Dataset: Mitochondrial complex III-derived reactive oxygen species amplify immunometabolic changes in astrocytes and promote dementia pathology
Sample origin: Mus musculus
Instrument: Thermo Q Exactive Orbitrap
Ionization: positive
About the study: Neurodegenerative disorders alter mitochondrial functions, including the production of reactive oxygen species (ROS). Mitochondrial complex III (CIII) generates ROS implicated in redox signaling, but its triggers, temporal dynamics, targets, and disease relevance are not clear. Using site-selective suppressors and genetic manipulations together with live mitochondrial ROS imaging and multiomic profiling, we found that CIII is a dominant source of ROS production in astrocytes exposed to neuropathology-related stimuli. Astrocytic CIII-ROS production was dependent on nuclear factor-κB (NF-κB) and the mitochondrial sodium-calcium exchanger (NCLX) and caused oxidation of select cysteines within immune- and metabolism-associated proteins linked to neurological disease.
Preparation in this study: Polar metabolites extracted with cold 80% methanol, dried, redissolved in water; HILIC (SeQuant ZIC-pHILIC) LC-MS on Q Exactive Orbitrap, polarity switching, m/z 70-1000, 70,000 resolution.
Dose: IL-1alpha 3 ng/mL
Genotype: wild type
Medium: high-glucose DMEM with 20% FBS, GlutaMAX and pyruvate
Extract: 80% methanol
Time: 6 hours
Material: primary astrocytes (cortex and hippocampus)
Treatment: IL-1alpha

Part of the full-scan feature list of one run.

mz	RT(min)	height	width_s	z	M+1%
483.363	2.33	5.7e4	21	-	-
504.306	2.33	4.7e4	22	-	-
753.446	2.33	4.4e4	25	-	-
438.297	2.35	2.7e5	24	1	23
205.097	2.35	6.5e4	12	-	-
237.874	2.35	4.5e4	25	-	-
490.290	2.35	3.9e4	20	-	-
569.363	2.35	3.3e4	34	-	-
304.299	2.37	2.2e5	27	1	26
442.352	2.37	2.1e5	24	-	-
282.278	2.37	1.5e5	25	1	27
503.295	2.37	1.3e5	25	-	-
534.295	2.37	1.1e5	23	-	-
368.279	2.37	9.9e4	17	1	27
327.201	2.37	6.2e4	10	-	-
574.315	2.37	3.8e4	12	-	-
301.284	2.39	8.1e4	16	-	-
328.175	2.39	7.5e4	15	-	-
481.311	2.39	7.2e4	25	-	-
147.076	2.39	5.9e4	67	-	-
269.210	2.39	5.2e4	15	-	-
209.138	2.39	4.4e4	9	-	-
304.247	2.39	3.8e4	14	-	-
440.336	2.39	3.7e4	18	-	-
466.352	2.39	3.5e4	11	-	-
122.060	2.39	3.3e4	56	-	-
300.201	2.41	3.6e5	10	1	16
283.174	2.41	1.5e5	10	-	-
438.320	2.41	8.8e4	20	-	-
416.336	2.43	1.3e5	21	1	27
175.119	2.43	1.0e5	76	-	-
272.258	2.43	7.1e4	43	-	-
90.091	2.43	5.6e4	27	-	-
279.090	2.43	4.7e4	14	-	-
772.523	2.43	3.8e4	15	-	-
287.221	2.43	3.6e4	8	-	-
585.268	2.43	3.3e4	9	-	-
344.279	2.46	1.8e5	19	1	21
246.242	2.46	1.1e5	21	-	-
343.295	2.46	8.6e4	18	-	-
179.127	2.46	5.9e4	13	-	-
454.328	2.46	4.6e4	20	-	-
250.050	2.46	4.2e4	22	-	-
695.356	2.46	3.3e4	22	-	-
309.326	2.46	3.1e4	18	-	-
454.292	2.48	1.6e5	29	1	31
414.320	2.48	1.5e5	22	1	28
402.357	2.48	3.3e4	19	-	-
286.273	2.48	3.3e4	23	-	-
272.131	2.50	2.1e5	13	1	18
261.130	2.50	5.3e4	9	-	-
197.103	2.50	3.4e4	45	-	-
412.305	2.50	3.4e4	17	-	-
88.076	2.52	1.0e5	18	-	-
241.227	2.52	3.3e4	250	-	-
100.112	2.54	7.9e4	34	-	-
342.263	2.54	7.1e4	19	-	-
318.278	2.54	4.8e4	22	-	-
192.159	2.54	4.7e4	13	-	-
606.342	2.56	3.4e4	14	-	-
261.120	2.56	3.1e4	44	-	-
353.186	2.58	5.2e4	14	-	-
570.281	2.58	3.1e4	26	-	-
115.094	2.62	1.1e5	206	-	-
348.325	2.62	7.1e4	31	-	-
174.149	2.62	6.0e4	14	-	-
517.330	2.65	3.1e5	19	1	18
388.305	2.65	1.1e5	23	1	23
482.293	2.65	8.3e4	18	1	40
133.086	2.65	3.1e4	10	-	-
212.149	2.67	1.5e5	9	-	-
464.282	2.67	1.2e5	21	1	26
500.303	2.67	1.2e5	19	1	33
217.104	2.67	8.9e4	8	-	-
281.294	2.67	7.4e4	26	-	-
204.105	2.67	6.5e4	9	-	-
253.175	2.67	3.1e4	5	-	-
386.289	2.69	1.9e5	19	1	21
526.313	2.69	6.0e4	28	1	33
215.157	2.69	4.8e4	282	-	-
601.333	2.69	3.3e4	26	-	-
152.070	2.69	3.2e4	58	-	-
104.107	2.71	9.3e4	31	-	-
524.297	2.71	6.9e4	27	1	33
522.286	2.71	6.2e4	21	-	-
156.077	2.71	4.5e4	71	-	-
302.305	2.73	7.5e4	32	-	-
172.096	2.73	7.2e4	12	-	-
316.247	2.73	6.9e4	19	-	-
384.273	2.73	6.4e4	20	-	-
138.091	2.73	5.2e4	16	-	-
239.079	2.75	8.1e4	9	-	-
198.052	2.75	6.9e4	9	-	-
222.052	2.75	6.7e4	8	-	-
314.232	2.75	5.2e4	16	-	-
181.025	2.75	4.1e4	7	-	-
190.143	2.80	1.0e5	14	-	-
317.188	2.80	5.0e4	12	-	-
353.047	2.82	8.9e4	12	1	27
134.081	2.84	5.1e4	8	-	-
